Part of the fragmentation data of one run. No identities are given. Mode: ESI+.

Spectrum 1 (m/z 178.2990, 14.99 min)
mass: 134.096 149.120 163.136 135.104 121.089 66.050 91.964
Abundance: 100 51 18 13 12 7 6

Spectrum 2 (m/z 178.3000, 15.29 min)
mass: 134.096 149.120 163.136 135.104 121.089 162.128 112.138 102.957
Abundance: 100 50 23 12 11 9 6 5

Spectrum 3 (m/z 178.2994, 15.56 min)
mass: 134.096 149.120 163.136 121.089 68.967 135.069 119.836 80.870
Abundance: 100 39 20 12 6 6 5 5

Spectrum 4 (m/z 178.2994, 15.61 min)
mass: 134.096 149.120 163.136 161.159 154.022
Abundance: 100 35 18 6 5

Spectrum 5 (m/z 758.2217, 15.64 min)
mass: 299.062 359.028 503.107 429.089 167.055 415.037 355.070 344.976 225.043 239.095 184.073 91.057 149.045 758.221
Abundance: 100 39 31 29 21 20 20 20 19 18 15 13 11 11

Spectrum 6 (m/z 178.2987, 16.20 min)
mass: 134.096 149.120 163.136 135.104 121.089 162.100 148.113 89.896 51.932 66.090
Abundance: 100 60 28 16 9 9 9 9 8 8

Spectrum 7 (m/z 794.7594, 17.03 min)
mass: 534.525 264.269 552.536 184.074 794.762 284.295 776.749 614.625 570.546 266.284 252.269 632.633 268.264 616.640
Abundance: 100 78 74 51 22 16 15 15 11 11 8 7 7 6

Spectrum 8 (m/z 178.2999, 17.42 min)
mass: 134.096 149.120 163.136 135.104 121.089 162.099 156.849
Abundance: 100 52 21 11 10 8 7

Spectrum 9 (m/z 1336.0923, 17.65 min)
mass: 1334.516 129.102 120.081 1333.690 1333.521 1331.932 1333.022 1329.356 1333.206 994.818 1324.673 136.076 1332.584 1331.160
Abundance: 100 98 94 93 67 62 57 54 53 51 51 49 46 44

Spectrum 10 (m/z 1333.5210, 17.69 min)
mass: 1141.462 1325.938 1330.666 1329.452 1311.825 1314.594 1297.719 129.102 1315.383 1331.750 1271.470 1161.581 1328.798 1322.564
Abundance: 100 77 65 64 63 62 61 57 57 57 56 54 50 49

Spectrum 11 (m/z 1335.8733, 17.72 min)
mass: 1288.504 1158.278 1280.656 1331.383 1220.792 1333.380 1192.974 1190.667 1327.656 1308.233 1333.574 1270.381 1293.690 1311.940
Abundance: 100 75 74 50 49 48 45 44 43 41 41 39 39 39

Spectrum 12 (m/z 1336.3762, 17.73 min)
mass: 1332.287 1333.656 1334.515 1333.812 1331.158 1330.022 1332.456 1331.625 1325.873 1329.355 1333.439 1325.122 129.102 120.081
Abundance: 100 97 72 69 65 63 62 59 56 54 54 51 46 45

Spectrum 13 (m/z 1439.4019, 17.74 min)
mass: 1436.244 1437.482 1437.669 1325.029 1439.413 1408.091 860.919 1435.563 1435.130 1433.334 1437.890 1414.711 1391.647 1432.346
Abundance: 100 92 71 70 66 52 51 51 50 48 48 47 47 47

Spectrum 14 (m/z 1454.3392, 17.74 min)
mass: 1403.802 1452.806 1345.860 1451.497 1452.624 1443.631 1450.979 680.369 129.102 341.120 136.076
Abundance: 100 93 63 48 45 45 40 39 37 33 32

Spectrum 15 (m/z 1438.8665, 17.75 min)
mass: 1437.271 1358.795 1434.541 1426.162 1436.170 1427.472 1360.975 1297.419 1427.696 1422.794 828.744 412.303 764.604 1189.974
Abundance: 100 71 64 63 60 52 52 51 48 44 43 42 42 42

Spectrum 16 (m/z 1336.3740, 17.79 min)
mass: 1334.664 1333.576 1325.151 1329.511 1241.452 1120.057 1257.308 407.087 278.219 388.049 208.797 132.995 141.090 135.107
Abundance: 100 83 57 49 41 33 32 30 26 26 25 23 21 20

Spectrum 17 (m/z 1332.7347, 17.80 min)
mass: 1330.304 1331.086 1332.733 1304.743 1330.928 1314.022 1308.661 1323.355 1330.137 868.109 1329.527 326.057 556.647 398.359
Abundance: 100 53 47 37 36 34 34 32 32 30 29 28 27 27

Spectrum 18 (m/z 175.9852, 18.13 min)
mass: 116.972 88.021 134.027 95.963 175.985 57.935 100.075 149.912 146.096 111.132 96.033 58.999 81.094 51.901
Abundance: 100 50 37 35 34 33 32 30 30 29 29 29 27 25

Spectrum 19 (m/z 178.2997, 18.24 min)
mass: 75.026 132.081 160.076 138.127 159.206 142.901 119.072 100.963
Abundance: 100 60 16 14 13 13 12 12

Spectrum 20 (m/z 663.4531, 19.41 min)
mass: 495.267 327.079 551.328 663.451 211.764 406.829 321.316 296.693 203.770 295.075
Abundance: 100 66 57 43 39 38 35 34 30 30

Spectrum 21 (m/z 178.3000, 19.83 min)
mass: 75.026 132.081 118.967 59.930 103.021 61.010 56.965 61.941 134.996 154.965 95.079
Abundance: 100 87 32 25 13 13 12 11 11 10 10

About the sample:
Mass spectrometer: Orbitrap Fusion Lumos
This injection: method: C18 reverse phase, positive ESI, Orbitrap Fusion Lumos; run type: blank
Project: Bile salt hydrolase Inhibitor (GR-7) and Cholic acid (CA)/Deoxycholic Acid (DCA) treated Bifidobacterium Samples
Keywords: Bifidobacterium, Bile Acids, GR-7
Accession: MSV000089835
